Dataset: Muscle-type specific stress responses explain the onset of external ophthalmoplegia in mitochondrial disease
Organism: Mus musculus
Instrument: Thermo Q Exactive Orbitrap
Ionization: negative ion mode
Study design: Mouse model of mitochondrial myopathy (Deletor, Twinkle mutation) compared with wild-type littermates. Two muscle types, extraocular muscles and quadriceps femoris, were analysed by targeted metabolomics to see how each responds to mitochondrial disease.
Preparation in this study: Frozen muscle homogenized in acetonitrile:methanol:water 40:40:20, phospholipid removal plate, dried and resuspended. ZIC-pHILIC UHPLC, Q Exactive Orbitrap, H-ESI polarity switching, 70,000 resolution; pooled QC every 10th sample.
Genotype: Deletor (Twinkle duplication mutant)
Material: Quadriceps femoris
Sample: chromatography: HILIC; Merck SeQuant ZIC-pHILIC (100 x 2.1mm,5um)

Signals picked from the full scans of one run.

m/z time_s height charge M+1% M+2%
60.955 1216 4.2e5 - - -
85.030 1216 2.4e5 - - -
61.006 1221 8.3e6 - - -
62.013 1221 3.2e5 - - -
101.025 1224 2.4e5 - - -
89.047 1226 3.1e5 - - -
61.006 1228 7.8e6 - - -
61.006 1233 3.9e6 - - -
143.108 1233 3.5e5 - - -
121.041 1235 6.1e5 - - -
59.985 1236 4.6e5 - - -
101.025 1242 2.7e5 - - -
60.981 1245 7.4e6 - - -
59.997 1249 4.2e5 - - -
143.108 1251 3.7e5 - - -
59.014 1252 3.4e6 - - -
75.009 1254 2.9e5 - - -
61.006 1257 7.7e6 - - -
59.985 1257 5.7e5 - - -
61.988 1263 3.7e6 - - -
165.041 1269 4.1e5 - - -
60.022 1269 3.8e5 - - -
85.030 1272 3.8e5 - - -
256.236 1272 3.0e5 - - -
144.975 1273 2.8e5 - - -
59.014 1280 3.4e6 - - -
60.021 1280 4.5e5 - - -
116.072 1280 4.2e5 - - -
239.059 1280 3.4e5 - - -
61.044 1281 1.1e6 - - -
135.945 1281 1.0e6 - - -
89.028 1281 2.1e5 - - -
61.006 1283 7.0e6 - - -
60.007 1283 5.4e5 - - -
94.981 1286 1.6e6 - - -
98.950 1286 7.8e5 - - -
75.009 1288 3.2e5 - - -
60.981 1289 7.8e6 - - -
61.006 1289 7.6e6 - - -
59.025 1292 6.6e5 - - -
213.078 1294 2.7e5 - - -
60.021 1295 5.0e5 - - -
60.990 1298 3.6e6 - - -
239.060 1301 2.8e5 - - -
60.010 1306 8.2e5 - - -
61.006 1308 5.8e6 - - -
85.030 1310 3.3e5 - - -
59.014 1311 3.6e6 - - -
137.941 1312 6.4e5 - - -
91.040 1313 6.0e5 - - -
144.976 1313 2.6e5 - - -
213.078 1314 2.7e5 - - -
129.056 1316 5.0e5 - - -
61.006 1318 7.3e6 - - -
75.009 1325 4.3e5 - - -
91.029 1325 2.2e5 - - -
135.066 1328 2.6e5 - - -
62.013 1333 5.9e5 - - -
213.079 1334 2.0e5 - - -
60.022 1336 5.8e5 - - -
94.981 1340 1.7e6 - - -
85.030 1341 4.6e5 - - -
188.939 1341 3.5e5 - - -
116.072 1341 3.5e5 - - -
60.980 1348 4.7e6 - - -
144.976 1348 4.0e5 - - -
59.014 1349 3.2e6 - - -
59.985 1353 5.5e5 - - -
60.981 1358 6.8e6 - - -
121.041 1358 4.3e5 - - -
60.021 1363 4.5e5 - - -
135.066 1364 3.0e5 - - -
61.006 1365 5.2e6 - - -
61.005 1366 7.2e6 - - -
85.030 1370 3.4e5 - - -
59.014 1372 3.4e6 - - -
61.012 1374 8.5e5 - - -
61.031 1376 5.4e5 - - -
188.939 1377 4.3e5 - - -
61.000 1383 1.4e6 - - -
60.942 1384 5.1e5 - - -
60.987 1386 1.6e6 - - -
60.988 1389 2.0e6 - - -
60.022 1389 4.1e5 - - -
166.957 1390 6.0e5 - - -
121.041 1392 3.7e5 - - -
256.237 1393 2.7e5 - - -
59.997 1396 3.1e5 - - -
228.932 1404 2.6e5 - - -
59.014 1405 3.2e6 - - -
91.029 1410 2.9e5 - - -
116.072 1411 2.9e5 - - -
87.045 1415 3.2e5 - - -
60.955 1417 5.3e5 - - -
59.014 1421 3.1e6 - - -
60.981 1422 8.4e6 - - -
135.066 1422 2.5e5 - - -
56.996 1433 1.2e6 - - -
